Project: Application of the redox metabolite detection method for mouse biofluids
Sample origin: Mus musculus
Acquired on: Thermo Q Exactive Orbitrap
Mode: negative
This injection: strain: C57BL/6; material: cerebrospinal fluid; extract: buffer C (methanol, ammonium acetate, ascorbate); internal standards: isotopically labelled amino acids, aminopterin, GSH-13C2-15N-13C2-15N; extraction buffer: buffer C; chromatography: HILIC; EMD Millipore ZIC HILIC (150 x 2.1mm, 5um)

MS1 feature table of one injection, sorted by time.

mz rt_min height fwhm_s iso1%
154.947 8.50 3.3e4 26 -
199.098 8.50 2.7e4 24 -
125.900 8.50 2.3e4 12 -
151.001 8.50 2.2e4 23 -
127.040 8.50 2.2e4 12 -
207.139 8.50 2.0e4 23 -
348.057 8.50 1.9e4 14 -
231.051 8.50 1.7e4 12 -
258.945 8.50 1.7e4 8 -
335.043 8.52 1.0e5 3 -
394.965 8.52 8.9e4 5 27
172.958 8.53 8.4e4 39 -
172.025 8.53 2.4e4 36 -
234.984 8.53 2.2e4 6 -
228.009 8.53 2.2e4 5 -
281.028 8.53 2.1e4 18 -
100.988 8.53 1.9e4 15 -
251.017 8.53 1.8e4 18 -
318.966 8.53 1.8e4 12 -
139.077 8.53 1.8e4 32 -
270.946 8.53 1.7e4 8 -
183.139 8.53 1.7e4 11 -
152.981 8.55 1.1e5 32 -
169.087 8.55 4.5e4 51 -
149.010 8.55 3.5e4 38 -
198.004 8.55 3.5e4 23 -
232.925 8.55 2.3e4 6 -
112.999 8.55 2.2e4 12 -
74.994 8.55 2.2e4 26 -
152.044 8.55 1.9e4 8 -
100.004 8.55 1.7e4 21 -
269.212 8.55 1.7e4 6 -
348.979 8.55 1.7e4 20 -
249.025 8.57 3.0e4 15 -
114.020 8.58 4.6e4 38 -
252.994 8.58 3.4e4 8 -
387.018 8.58 2.8e4 24 -
123.056 8.58 2.6e4 27 -
239.140 8.58 2.2e4 16 -
277.057 8.58 2.0e4 8 -
149.034 8.58 1.6e4 9 -
194.082 8.60 3.3e4 45 -
164.981 8.60 3.3e4 20 -
221.182 8.60 3.3e4 7 -
93.019 8.60 3.3e4 11 -
144.002 8.60 2.8e4 8 -
364.053 8.60 2.0e4 8 -
164.057 8.60 1.9e4 17 -
142.015 8.60 1.8e4 8 -
343.029 8.63 3.4e4 12 -
187.061 8.63 2.8e4 47 -
128.997 8.63 2.5e4 27 -
123.009 8.63 2.5e4 38 -
188.020 8.63 2.3e4 15 -
100.012 8.63 2.3e4 6 -
145.020 8.63 2.3e4 6 -
313.004 8.63 2.1e4 12 -
245.007 8.63 2.0e4 6 -
291.160 8.63 1.8e4 5 -
88.012 8.63 1.8e4 8 -
463.093 8.63 1.7e4 7 -
304.989 8.63 1.6e4 11 -
347.026 8.65 1.1e5 21 19
380.047 8.65 4.2e4 18 -
359.120 8.65 2.2e4 8 -
266.151 8.65 1.7e4 6 -
83.014 8.65 1.3e5 9 -
283.030 8.65 8.2e4 14 -
213.002 8.65 5.7e4 29 -
167.045 8.65 5.0e4 12 -
366.109 8.65 4.0e4 9 -
192.973 8.65 3.7e4 27 -
294.993 8.65 3.3e4 20 -
317.049 8.65 3.2e4 12 -
323.079 8.65 3.1e4 11 -
225.186 8.65 2.6e4 11 -
229.000 8.65 2.5e4 19 -
330.081 8.65 2.4e4 11 -
234.984 8.65 2.3e4 6 -
125.061 8.65 2.3e4 18 -
130.087 8.65 2.2e4 8 -
258.921 8.65 2.1e4 15 -
112.004 8.65 2.1e4 17 -
232.925 8.65 2.1e4 5 -
197.155 8.65 1.7e4 17 -
131.024 8.65 1.7e4 6 -
127.999 8.68 1.0e5 38 -
96.977 8.68 9.2e4 6 -
461.131 8.68 8.4e4 12 22
333.046 8.68 5.7e4 11 -
321.046 8.68 3.9e4 24 -
379.050 8.68 3.2e4 12 -
483.112 8.68 2.9e4 9 -
361.039 8.68 2.6e4 17 -
397.080 8.68 2.2e4 11 -
328.925 8.68 1.8e4 6 -
223.076 8.68 1.8e4 9 -
653.159 8.68 1.8e4 9 -
631.178 8.68 1.7e4 8 -
367.106 8.70 1.4e5 9 15
